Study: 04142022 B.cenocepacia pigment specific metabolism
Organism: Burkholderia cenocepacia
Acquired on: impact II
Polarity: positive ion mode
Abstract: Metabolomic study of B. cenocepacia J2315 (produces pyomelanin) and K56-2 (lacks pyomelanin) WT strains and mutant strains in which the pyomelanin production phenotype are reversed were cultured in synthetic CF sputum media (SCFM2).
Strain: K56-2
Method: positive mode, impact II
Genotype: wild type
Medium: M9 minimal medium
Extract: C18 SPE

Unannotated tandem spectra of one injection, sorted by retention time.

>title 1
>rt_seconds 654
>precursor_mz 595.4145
m/z	Relative intensity
95.035	7
106.026	40
107.033	5
108.042	6
110.057	7
122.058	5
134.057	6
179.128	15
205.143	16
211.117	10
223.142	21
237.133	17
249.158	33
250.163	5
266.196	7
270.232	6
292.213	8
296.194	61
297.200	6
322.210	100
323.213	14
324.223	8

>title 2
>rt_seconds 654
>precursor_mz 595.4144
m/z	Relative intensity
95.034	11
106.026	56
108.043	6
110.058	7
122.057	5
134.057	6
179.128	17
205.143	16
211.118	13
223.142	24
237.133	18
249.158	35
250.161	5
266.197	8
270.230	9
292.213	9
296.194	65
297.197	10
322.210	100
323.213	18
324.225	7

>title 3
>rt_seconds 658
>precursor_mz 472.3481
m/z	Relative intensity
73.053	6
86.060	7
157.146	19
199.144	100
200.147	11
227.211	9
244.214	49
245.217	6

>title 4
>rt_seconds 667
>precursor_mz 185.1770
m/z	Relative intensity
72.081	10
86.060	4
100.076	32
114.092	5
128.107	13
142.123	100
143.126	11
156.139	10
183.149	8

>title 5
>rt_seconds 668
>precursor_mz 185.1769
m/z	Relative intensity
72.081	10
86.061	4
100.076	36
114.091	5
123.092	4
128.107	13
142.122	100
143.126	8
156.139	9
183.149	10

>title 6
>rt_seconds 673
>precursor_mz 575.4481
m/z	Relative intensity
73.052	10
86.060	20
86.097	3
88.075	5
100.075	8
114.091	6
128.107	6
142.123	11
156.138	6
157.146	31
158.149	3
185.177	28
186.180	3
189.135	4
227.212	15
242.208	3
244.214	100
245.218	12
255.244	15
272.246	92
273.249	14
274.213	4

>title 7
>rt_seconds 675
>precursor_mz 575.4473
m/z	Relative intensity
73.052	13
86.060	18
88.076	5
100.076	10
114.091	5
128.107	6
142.123	11
156.139	5
157.146	35
185.178	30
186.180	4
189.137	4
214.180	3
227.211	14
229.191	4
242.202	4
244.214	100
245.218	11
255.243	18
272.246	90
273.250	14
274.214	4
302.243	3

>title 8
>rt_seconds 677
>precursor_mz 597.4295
m/z	Relative intensity
95.034	31
108.041	17
110.057	8
122.058	10
150.089	6
164.105	4
178.120	5
179.128	30
194.116	4
207.159	27
211.118	17
223.141	36
224.144	5
239.150	15
251.173	40
252.176	5
266.198	12
270.232	9
272.245	5
294.227	11
296.195	100
297.198	11
324.226	89
325.231	16

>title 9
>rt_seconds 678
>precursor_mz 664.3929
m/z	Relative intensity
149.997	45
151.995	12
159.994	15
161.994	14
204.042	13
218.060	26
222.043	22
234.092	52
236.090	15
246.092	45
248.106	44
264.102	11
291.113	25
302.154	100
303.157	21
304.153	31
315.149	15
320.165	18
333.160	89
334.165	21
335.159	23
517.330	15
604.398	62
605.403	17
606.398	24
634.396	42
635.397	13
636.395	20

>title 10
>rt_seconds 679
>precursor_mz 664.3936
m/z	Relative intensity
149.997	38
151.996	11
159.993	19
161.994	11
204.042	13
218.060	25
222.042	18
234.091	47
236.089	15
246.091	47
248.105	39
264.102	12
291.112	26
302.154	100
303.156	17
304.152	36
320.163	18
333.160	71
334.165	23
335.158	25
517.328	19
561.342	10
604.397	63
605.399	18
606.396	27
634.394	37
635.397	13
636.393	17

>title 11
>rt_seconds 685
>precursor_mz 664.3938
m/z	Relative intensity
149.997	37
159.993	21
161.994	11
204.043	13
218.060	24
222.042	19
234.091	51
236.089	15
246.091	48
248.106	39
249.065	11
264.101	13
288.138	11
291.113	29
302.153	100
303.156	19
304.152	33
320.165	21
333.159	79
334.166	22
335.159	24
517.329	16
604.397	55
605.401	18
606.396	22
634.394	33
635.398	11
636.394	15

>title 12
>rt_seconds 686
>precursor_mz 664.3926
m/z	Relative intensity
149.998	40
151.996	12
159.993	21
204.042	14
216.081	12
218.060	26
222.043	20
234.091	48
236.090	13
246.091	50
248.106	39
250.105	12
264.102	12
291.113	31
302.153	100
303.156	22
304.152	38
315.149	12
320.164	20
333.160	79
334.165	25
335.158	28
517.330	16
604.398	60
605.400	17
606.397	24
634.395	40
636.393	14

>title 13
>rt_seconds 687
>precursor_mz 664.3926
m/z	Relative intensity
149.997	35
159.993	17
161.995	13
204.043	12
218.060	25
222.042	18
234.091	45
236.090	14
246.091	50
248.106	39
250.104	13
288.139	10
291.113	25
302.154	100
303.156	20
304.152	34
315.149	13
320.164	18
333.159	79
334.166	23
335.159	25
517.330	15
604.397	63
605.400	19
606.395	24
634.396	39
635.399	12
636.395	17

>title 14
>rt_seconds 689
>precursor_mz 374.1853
m/z	Relative intensity
62.929	4
91.956	11
103.955	4
121.966	7
131.962	6
149.997	100
151.995	19
159.993	50
160.995	3
161.994	15
173.014	22
175.011	4
192.043	4
216.080	7
234.091	35
236.090	6
246.091	30
247.095	4
248.090	8
252.101	5
260.108	4
264.101	9
288.139	15
290.136	3
303.150	6
306.148	4
315.147	6
333.159	5

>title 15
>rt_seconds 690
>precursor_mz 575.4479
m/z	Relative intensity
73.052	12
86.060	17
86.097	3
88.076	5
100.076	8
114.091	6
128.106	6
142.123	11
156.139	5
157.146	35
185.177	29
189.137	5
201.159	3
227.211	16
242.206	4
244.214	100
245.217	13
255.243	15
272.245	92
273.249	14
274.212	5
302.245	4

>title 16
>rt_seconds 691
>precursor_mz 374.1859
m/z	Relative intensity
89.940	4
91.955	11
121.966	7
131.962	5
149.998	100
150.999	4
151.995	23
159.993	45
161.993	17
173.014	19
175.011	5
206.061	4
216.081	7
234.091	39
235.078	4
236.089	8
246.092	31
248.089	5
252.101	7
260.107	5
264.103	10
274.122	3
288.138	23
289.141	4
290.135	4
303.149	7
315.150	9
333.160	4

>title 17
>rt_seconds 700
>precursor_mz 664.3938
m/z	Relative intensity
149.997	31
159.993	20
161.995	13
204.043	11
218.060	25
222.043	20
234.091	43
236.089	14
246.091	48
248.106	37
249.066	10
250.105	10
291.112	29
302.154	100
303.156	21
304.153	32
315.149	11
320.164	17
333.159	78
334.165	23
335.159	25
517.329	18
604.396	63
605.400	20
606.396	25
634.395	39
635.398	12
636.394	17

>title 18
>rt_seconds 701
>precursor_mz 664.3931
m/z	Relative intensity
149.997	34
159.993	21
161.994	13
204.043	12
218.060	23
222.042	21
234.091	46
236.089	14
246.091	48
248.106	41
250.105	13
264.102	11
291.113	29
302.154	100
303.156	22
304.152	33
315.149	12
320.164	20
333.160	82
334.165	23
335.159	28
517.329	19
604.397	61
605.400	20
606.397	25
634.395	41
635.399	13
636.395	16

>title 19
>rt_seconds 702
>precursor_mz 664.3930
m/z	Relative intensity
149.997	35
159.993	20
161.994	12
204.043	12
218.060	23
222.043	19
234.091	46
235.050	11
236.089	14
246.091	47
248.106	38
250.105	11
291.113	28
302.154	100
303.156	20
304.152	34
315.149	12
320.164	19
333.159	76
334.165	22
335.159	25
517.329	16
604.397	59
605.400	19
606.396	25
634.395	38
635.399	11
636.395	16

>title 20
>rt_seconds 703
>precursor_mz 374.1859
m/z	Relative intensity
62.930	4
89.940	4
91.956	12
103.955	4
121.967	7
131.961	5
149.997	100
151.001	5
151.996	19
159.993	50
161.994	17
173.013	19
175.012	4
216.081	6
234.091	42
235.094	4
236.089	8
246.091	33
248.090	8
252.102	8
260.107	5
264.102	9
274.123	4
288.139	20
290.138	4
303.151	7
315.149	9
333.160	6

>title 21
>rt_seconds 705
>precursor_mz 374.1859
m/z	Relative intensity
89.939	5
91.956	12
103.956	5
121.966	8
131.962	6
149.997	100
151.000	5
151.995	21
159.993	52
161.993	16
173.013	23
175.012	5
216.080	7
234.091	38
235.095	4
236.089	9
246.091	31
248.090	7
252.102	6
260.107	5
264.102	11
274.122	4
287.118	4
288.138	19
290.136	4
303.150	9
315.149	8
333.159	6

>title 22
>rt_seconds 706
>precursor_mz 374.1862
m/z	Relative intensity
62.929	4
89.939	4
91.955	10
103.955	4
121.966	8
131.961	6
149.997	100
151.001	4
151.996	20
159.993	45
161.993	18
173.013	19
175.011	4
206.060	4
216.080	8
234.091	37
235.095	4
236.090	9
246.091	34
248.090	7
252.103	6
264.102	10
274.123	4
288.138	20
290.137	4
303.149	8
315.149	9
333.159	5

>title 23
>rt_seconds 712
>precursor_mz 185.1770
m/z	Relative intensity
72.081	10
100.075	32
123.091	6
128.107	14
142.122	100
143.126	9
156.139	6
183.148	20

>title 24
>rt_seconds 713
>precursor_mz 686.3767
m/z	Relative intensity
102.922	10
104.919	4
129.932	38
131.930	11
170.970	4
171.979	25
173.977	7
183.980	4
206.152	31
240.042	5
244.024	8
256.073	24
258.071	9
268.074	5
270.089	19
272.085	4
274.085	6
286.083	14
288.082	5
337.132	5
355.141	17
356.149	32
357.147	11
358.148	10
373.152	9
374.158	5
386.147	9
686.375	100

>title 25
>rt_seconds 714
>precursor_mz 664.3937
m/z	Relative intensity
149.997	29
159.993	19
161.994	11
204.041	10
218.060	22
222.042	19
234.091	43
236.089	13
246.091	46
248.106	38
249.065	9
250.105	11
291.112	26
302.154	100
303.156	18
304.152	33
315.149	12
320.164	18
333.159	74
334.165	22
335.158	25
517.329	18
604.397	60
605.401	18
606.396	25
634.395	37
635.398	11
636.395	15

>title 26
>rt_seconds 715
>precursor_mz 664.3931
m/z	Relative intensity
149.998	29
159.993	21
161.995	12
204.043	11
218.060	22
222.043	19
234.091	44
236.090	14
246.091	46
248.107	38
264.102	9
288.139	9
291.113	28
302.154	100
303.156	20
304.153	33
315.150	12
320.164	18
333.160	77
334.165	22
335.159	26
517.330	16
604.398	58
605.402	18
606.398	22
634.396	37
635.399	12
636.396	14

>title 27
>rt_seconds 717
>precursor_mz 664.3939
m/z	Relative intensity
149.997	30
159.993	19
161.995	11
204.043	12
218.060	22
222.042	19
234.091	46
236.090	13
246.091	47
248.106	39
250.105	11
288.138	10
291.112	26
302.154	100
303.156	20
304.152	34
315.150	11
320.164	17
333.159	76
334.165	22
335.158	27
517.329	17
604.397	59
605.401	19
606.397	24
634.395	38
635.399	12
636.395	16

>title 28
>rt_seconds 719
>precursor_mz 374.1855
m/z	Relative intensity
62.929	4
89.940	4
91.956	10
103.955	4
121.966	8
131.962	5
149.997	100
151.000	4
151.996	18
159.993	52
161.993	16
173.013	21
175.011	4
216.081	7
234.091	38
235.078	4
235.095	5
236.089	9
246.091	35
248.090	7
252.101	5
260.107	5
264.101	9
274.122	4
288.138	18
303.149	7
315.149	8
333.160	6

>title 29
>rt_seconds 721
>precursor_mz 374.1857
m/z	Relative intensity
62.929	4
89.940	4
91.955	12
103.955	4
121.965	9
131.961	5
149.997	100
151.995	21
159.993	49
161.994	15
173.013	21
175.012	5
216.080	10
234.091	42
235.095	6
236.090	9
246.091	36
247.094	4
248.090	7
252.102	7
260.108	4
264.103	12
274.123	4
288.139	20
290.137	4
303.149	7
315.149	9
333.159	7

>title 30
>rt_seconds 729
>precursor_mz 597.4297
m/z	Relative intensity
95.034	24
108.042	16
110.057	6
122.057	9
150.089	5
164.102	5
179.127	27
207.160	20
211.118	15
223.142	31
239.149	14
251.174	34
266.196	7
294.228	9
296.195	89
297.198	10
324.226	100
325.228	17

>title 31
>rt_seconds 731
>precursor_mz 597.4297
m/z	Relative intensity
95.034	24
108.042	17
110.057	7
122.057	11
150.089	7
164.105	5
178.120	6
179.128	22
207.159	17
211.118	17
223.142	33
239.149	14
251.174	37
266.199	10
294.229	10
296.194	100
297.198	13
324.225	87
325.230	12

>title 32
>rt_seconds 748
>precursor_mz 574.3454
m/z	Relative intensity
86.061	3
95.035	5
108.042	4
149.023	39
157.146	4
179.128	12
205.086	13
211.120	5
223.142	16
244.215	14
266.196	5
272.246	15
279.159	14
293.038	4
296.195	45
297.197	5
301.141	100
302.144	17
437.210	4
572.382	5

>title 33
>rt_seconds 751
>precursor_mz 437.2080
m/z	Relative intensity
149.023	18
167.997	8
177.003	7
186.007	13
195.013	37
204.018	19
204.981	22
217.055	12
222.991	30
235.064	23
241.001	18
251.076	13
253.075	16
261.043	36
265.075	9
270.101	8
271.086	12
279.054	37
279.107	22
297.065	49
298.133	21
307.137	71
315.074	7
316.143	7
335.116	8
353.128	11
409.183	9
437.207	100

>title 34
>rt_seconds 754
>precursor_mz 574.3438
m/z	Relative intensity
95.034	4
110.058	3
122.058	4
149.023	100
150.027	9
157.145	3
179.127	9
185.177	3
195.013	4
204.018	4
205.086	33
206.089	3
211.118	8
223.141	12
244.214	11
266.195	5
272.246	8
279.054	4
279.160	32
280.162	5
296.195	44
297.064	4
297.196	5
301.141	94
302.144	13
437.208	21
437.710	6

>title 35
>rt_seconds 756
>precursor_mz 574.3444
m/z	Relative intensity
95.034	5
108.042	5
149.023	28
157.148	4
179.128	9
185.178	6
205.086	9
211.117	9
223.142	17
244.215	11
266.197	4
272.246	14
279.159	9
296.194	42
297.197	6
301.141	100
302.145	14
572.380	4

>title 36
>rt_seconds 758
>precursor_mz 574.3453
m/z	Relative intensity
86.060	4
95.033	6
108.041	5
149.023	12
157.146	6
179.127	9
185.179	6
205.085	5
211.118	9
223.142	18
244.214	17
266.196	7
272.245	19
279.158	5
296.194	50
297.197	6
301.140	100
302.144	15
572.377	4

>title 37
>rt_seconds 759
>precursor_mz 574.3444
m/z	Relative intensity
95.034	4
108.042	4
122.057	5
149.023	9
157.145	5
179.128	10
185.177	4
211.118	6
223.141	16
244.214	17
266.195	5
272.245	17
296.194	43
297.195	5
301.141	100
302.144	13

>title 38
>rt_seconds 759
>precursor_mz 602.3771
m/z	Relative intensity
95.034	6
108.042	5
122.058	3
185.178	4
207.159	13
239.148	6
251.173	17
252.175	3
255.242	3
272.245	15
294.227	4
301.141	100
302.144	17
324.226	44
325.231	8

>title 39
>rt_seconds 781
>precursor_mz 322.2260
m/z	Relative intensity
95.034	16
95.086	19
108.042	12
112.028	18
122.057	11
131.002	58
149.012	16
207.158	31
211.205	12
217.127	31
239.150	26
251.172	34
267.163	18
285.174	15
285.243	24
303.183	20
322.226	100

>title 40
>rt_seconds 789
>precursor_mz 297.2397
m/z	Relative intensity
95.034	6
108.042	4
122.057	4
179.128	20
211.118	13
223.142	16
266.196	9
297.240	100

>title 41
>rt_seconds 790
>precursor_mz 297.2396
m/z	Relative intensity
95.035	7
108.042	8
122.058	5
150.089	2
179.129	16
211.118	11
223.143	16
266.198	6
297.240	100

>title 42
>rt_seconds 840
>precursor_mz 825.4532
m/z	Relative intensity
199.093	3
825.453	100

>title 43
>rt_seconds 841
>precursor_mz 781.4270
m/z	Relative intensity
171.063	3
199.094	3
200.102	3
781.427	100

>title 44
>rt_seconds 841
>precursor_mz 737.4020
m/z	Relative intensity
127.036	4
171.063	5
199.095	5
737.401	100

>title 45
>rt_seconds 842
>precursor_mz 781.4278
m/z	Relative intensity
127.037	3
155.068	3
243.120	3
331.173	3
781.428	100

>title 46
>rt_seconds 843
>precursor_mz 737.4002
m/z	Relative intensity
127.037	5
155.067	3
199.093	7
737.400	100

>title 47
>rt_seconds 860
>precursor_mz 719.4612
m/z	Relative intensity
212.201	25
316.181	46
317.184	6
330.193	6
334.192	26
348.209	6
360.183	14
403.252	5
434.265	4
446.255	100
447.258	18
571.375	55
572.378	17

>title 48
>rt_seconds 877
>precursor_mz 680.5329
m/z	Relative intensity
231.143	11
350.258	61
350.759	23
351.261	6
353.266	100
354.269	20
515.395	30
515.898	19
516.398	7

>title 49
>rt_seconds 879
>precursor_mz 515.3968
m/z	Relative intensity
71.084	3
85.101	4
95.085	7
109.101	5
112.028	33
121.033	5
131.001	12
149.012	5
223.049	24
231.143	37
240.148	8
295.194	13
313.206	11
331.215	14
350.258	100
350.759	40
351.261	10
387.241	14
405.251	4
515.395	41

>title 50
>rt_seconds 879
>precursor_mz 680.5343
m/z	Relative intensity
231.143	12
350.258	58
350.760	26
351.260	6
353.266	100
354.269	22
515.395	32
515.897	19
516.399	6

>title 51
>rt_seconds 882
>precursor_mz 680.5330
m/z	Relative intensity
231.143	12
350.258	61
350.760	24
351.261	6
353.266	100
354.270	21
515.396	30
515.897	20
516.399	7
